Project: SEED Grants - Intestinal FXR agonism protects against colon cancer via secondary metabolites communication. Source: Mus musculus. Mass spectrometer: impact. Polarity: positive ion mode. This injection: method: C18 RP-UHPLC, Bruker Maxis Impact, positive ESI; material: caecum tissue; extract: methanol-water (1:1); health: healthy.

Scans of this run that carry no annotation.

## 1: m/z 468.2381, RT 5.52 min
197.118 999
196.112 640
198.122 124
183.103 63
182.096 54
187.147 43
159.118 33
161.132 27
259.167 25
201.163 23

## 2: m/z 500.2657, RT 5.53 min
211.134 999
197.118 823
196.112 570
500.264 569
210.128 356
212.140 245
374.196 222
198.123 119
387.168 83
199.148 80

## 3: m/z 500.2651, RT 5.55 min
211.134 999
197.118 600
210.128 446
500.264 416
196.112 398
374.196 202
212.138 176
187.148 116
373.188 114
198.124 111

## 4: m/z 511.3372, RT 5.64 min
211.133 999
240.102 975
210.128 939
241.108 786
198.092 680
199.096 568
511.341 485
197.116 164
196.112 152
118.085 98

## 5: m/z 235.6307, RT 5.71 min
183.102 999
182.096 604
197.118 386
196.112 173
184.106 170
198.123 95
181.087 89
169.088 57
163.062 55
147.043 46

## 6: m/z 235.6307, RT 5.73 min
183.102 999
182.096 658
197.118 381
196.111 199
184.106 152
181.087 86
163.063 67
198.122 65
146.059 55
147.043 47

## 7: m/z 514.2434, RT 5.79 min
274.143 999
241.107 632
199.098 382
240.102 318
198.091 260
148.075 179
164.069 171
146.059 158
275.148 148
242.110 96

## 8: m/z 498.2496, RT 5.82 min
225.113 999
224.107 519
183.102 317
182.096 246
226.116 133
184.086 95
227.119 19

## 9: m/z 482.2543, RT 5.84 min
211.134 999
197.118 971
482.254 532
196.112 490
210.127 363
212.138 186
198.121 120
467.229 76
466.225 30
276.176 25

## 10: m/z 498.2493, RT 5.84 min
225.113 999
224.107 569
183.101 267
182.096 242
226.116 120
184.088 63
211.136 21
210.125 13
185.089 13
227.120 10

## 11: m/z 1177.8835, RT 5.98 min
357.279 999
358.282 260
375.289 171
785.591 146
786.594 74
339.268 59
376.293 40
359.285 29
767.581 29
787.597 19

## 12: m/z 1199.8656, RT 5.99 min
415.282 999
433.292 241
416.285 240
807.574 195
808.577 93
413.266 70
434.296 61
417.289 33
809.580 27
414.270 20

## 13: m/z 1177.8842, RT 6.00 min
357.279 999
358.282 249
375.289 135
785.591 94
339.269 61
786.594 41
376.293 35
359.286 28
767.580 19
340.272 17

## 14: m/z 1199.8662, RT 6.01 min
415.282 999
433.292 255
416.286 239
413.266 196
807.574 141
808.576 72
434.295 68
414.270 50
417.287 39
809.579 18

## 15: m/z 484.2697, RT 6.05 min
211.134 999
197.118 880
484.269 659
196.112 559
210.127 495
212.137 256
198.121 232
469.246 91
468.241 28
466.258 28

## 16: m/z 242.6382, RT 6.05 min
197.118 999
196.112 418
198.121 160
211.134 82
210.128 44
163.061 42
182.093 42
183.103 36
212.140 26
181.088 26

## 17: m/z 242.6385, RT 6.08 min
197.117 999
196.112 554
198.122 148
211.134 78
163.061 73
183.104 50
210.128 49
181.088 40
212.140 32
182.097 30

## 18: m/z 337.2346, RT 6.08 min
337.235 999
320.294 276
257.108 100
335.304 99
186.059 98
169.018 93
247.979 78
215.030 73
120.000 70
229.072 68

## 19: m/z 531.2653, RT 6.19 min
210.128 999
211.133 337
196.112 300
197.117 124
439.275 97
440.280 73
212.136 44
483.264 43
531.267 42
528.361 37

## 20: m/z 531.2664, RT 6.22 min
210.128 999
528.369 416
211.132 352
196.113 281
529.368 217
439.270 174
197.120 111
440.277 82
483.268 46
510.368 41

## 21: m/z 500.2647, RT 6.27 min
213.113 999
212.107 764
288.159 251
146.060 128
198.089 84
214.116 83
178.088 68
197.083 66
256.135 46
170.093 32

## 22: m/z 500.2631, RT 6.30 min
213.113 999
212.107 674
288.159 339
214.121 148
211.132 119
178.086 89
289.160 81
238.121 68
256.136 54
196.109 51

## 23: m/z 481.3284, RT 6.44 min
481.328 999
197.118 315
196.115 165
211.136 71
149.093 59
210.963 40
478.410 40
120.980 35
167.066 34
479.355 32

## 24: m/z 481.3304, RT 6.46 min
481.329 999
196.112 181
211.137 153
197.120 145
149.098 105
182.092 59
478.336 55
319.182 53
210.124 52
146.101 47

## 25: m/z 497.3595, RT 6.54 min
184.072 999
497.358 982
185.074 87
104.109 71
149.135 70
125.000 64
161.129 51
421.343 49
201.165 41
439.350 41

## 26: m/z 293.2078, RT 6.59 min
217.024 999
138.976 469
174.997 381
175.037 102
218.028 76
183.041 69
257.067 61
204.909 60
145.104 59
208.926 58

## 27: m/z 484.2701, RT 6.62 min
197.118 999
196.112 330
198.121 127
183.103 23
211.135 18
182.095 17
199.125 12
484.269 10

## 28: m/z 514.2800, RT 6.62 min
227.128 999
226.122 614
212.105 261
514.281 230
211.100 151
288.160 127
228.130 126
213.106 40
146.061 23
256.133 22

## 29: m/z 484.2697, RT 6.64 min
197.118 999
196.112 387
198.121 131
183.102 30
182.096 19
211.134 13

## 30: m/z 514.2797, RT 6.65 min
227.128 999
226.122 584
212.106 265
211.099 174
514.280 168
228.132 153
288.159 132
146.061 48
213.109 30
197.117 30

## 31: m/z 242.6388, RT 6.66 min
183.102 999
182.096 908
197.118 641
196.111 445
184.106 224
165.069 92
181.087 91
198.123 82
131.049 79
118.064 57

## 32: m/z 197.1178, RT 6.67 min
197.118 999
155.084 774
182.094 633
181.088 548
154.077 532
180.080 253
167.084 248
153.069 216
195.104 157
165.069 141

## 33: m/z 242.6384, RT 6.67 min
183.101 999
182.096 562
197.118 540
196.111 396
146.058 101
184.103 86
198.119 81
199.123 74
188.070 71
181.089 63

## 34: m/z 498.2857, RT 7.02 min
211.133 999
197.118 612
498.285 355
210.128 253
212.137 182
196.110 179
198.121 112
483.261 28
213.141 22
225.149 18

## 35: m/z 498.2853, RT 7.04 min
211.134 999
197.118 465
498.285 365
210.128 278
212.138 160
196.112 157
198.121 69
483.261 23
213.141 13

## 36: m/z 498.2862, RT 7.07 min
211.134 999
197.118 712
210.128 709
498.286 500
196.112 410
212.137 350
198.121 164
483.262 50
213.141 26
225.150 25

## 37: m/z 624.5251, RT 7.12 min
323.255 999
324.258 215
622.028 136
325.261 22
540.005 22

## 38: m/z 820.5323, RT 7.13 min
520.266 999
519.261 513
521.270 313
211.133 74
522.272 44
210.127 41
323.256 34
498.283 20
497.281 12
538.278 11

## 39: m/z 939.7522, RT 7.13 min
639.486 999
640.490 368
357.231 306
375.242 303
339.221 87
641.491 81
376.244 64
358.234 56
340.221 16
642.493 14

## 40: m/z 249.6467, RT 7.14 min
197.118 999
196.111 663
198.121 156
211.131 119
146.060 93
183.104 66
210.131 65
177.077 60
182.092 57
195.102 39

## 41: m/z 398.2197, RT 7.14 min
189.006 999
174.991 681
355.195 573
337.183 371
203.021 368
199.029 313
339.220 292
185.010 284
191.002 279
130.999 279

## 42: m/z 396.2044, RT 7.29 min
215.057 999
371.188 692
284.091 612
173.011 458
187.026 446
189.005 390
185.010 388
298.107 320
201.042 295
217.050 295

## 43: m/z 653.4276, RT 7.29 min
371.189 999
373.187 729
391.198 316
289.094 303
215.058 291
375.183 240
271.083 235
370.189 228
299.113 194
372.190 181

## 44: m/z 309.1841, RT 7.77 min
211.134 999
197.119 947
265.135 779
196.111 770
210.129 574
266.137 225
212.136 215
264.124 125
198.120 112
250.112 104

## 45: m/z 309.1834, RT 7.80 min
197.118 999
211.135 875
196.113 787
265.132 728
210.127 559
212.134 164
264.126 138
266.137 135
250.108 134
277.099 130

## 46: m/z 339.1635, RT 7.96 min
189.006 999
174.990 713
337.204 622
140.983 548
170.993 541
185.009 482
142.980 435
142.998 354
169.015 342
161.009 319

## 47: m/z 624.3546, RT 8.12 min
622.031 999
211.135 292
540.007 162
477.989 61
558.019 51
212.137 43
393.971 42
455.988 36
475.994 36
210.129 29

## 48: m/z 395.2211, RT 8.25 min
174.992 999
189.005 968
170.995 456
173.013 437
181.052 412
191.020 395
199.027 366
185.013 363
177.005 361
131.000 351

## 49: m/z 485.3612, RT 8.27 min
485.363 999
187.037 235
211.133 94
196.113 61
413.755 56
129.990 54
212.155 50
268.815 44
293.086 43
121.102 42

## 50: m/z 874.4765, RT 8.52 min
211.135 999
212.138 169
210.129 102
587.322 23
874.469 15
535.252 11
213.138 11

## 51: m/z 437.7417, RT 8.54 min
211.135 999
235.097 585
212.137 200
210.129 88
236.103 79
207.102 36
213.140 32
380.150 32
234.094 30
196.109 23

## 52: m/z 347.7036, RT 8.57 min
197.119 999
211.135 389
196.113 334
210.127 280
313.165 80
340.195 77
254.135 57
125.093 57
118.033 56
212.164 55

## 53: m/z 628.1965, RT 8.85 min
355.073 999
225.042 623
299.062 570
356.076 406
223.066 370
285.010 313
357.066 295
300.058 190
303.020 177
359.029 159

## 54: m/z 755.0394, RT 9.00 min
505.337 999
331.208 846
563.371 796
737.501 724
233.177 656
447.303 646
175.133 618
284.815 543
679.465 537
163.116 421

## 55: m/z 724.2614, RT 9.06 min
683.234 999
685.235 460
684.237 355
686.235 108
667.204 37
701.234 35
627.169 25
669.208 21
687.212 18
677.232 17

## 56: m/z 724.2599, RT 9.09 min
683.235 999
685.231 517
684.238 431
686.234 135
667.204 89
415.112 31
703.254 26
493.156 25
401.075 25
238.172 24

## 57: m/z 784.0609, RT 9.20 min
389.254 999
621.417 853
448.303 748
505.336 687
117.089 631
447.293 615
506.331 557
737.501 534
564.385 465
233.179 449

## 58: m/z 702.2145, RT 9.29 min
355.070 999
359.031 696
299.064 661
223.063 641
285.008 337
371.101 312
360.030 273
225.044 234
429.093 231
356.075 222

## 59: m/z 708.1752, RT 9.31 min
708.171 999
225.068 103
357.066 92
287.024 88
359.080 85
356.069 83
358.070 81
167.060 81
344.028 78
302.066 76

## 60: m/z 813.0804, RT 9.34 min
389.249 999
505.338 771
563.383 757
679.457 704
117.091 675
331.208 638
737.507 627
175.133 593
233.178 579
447.293 529
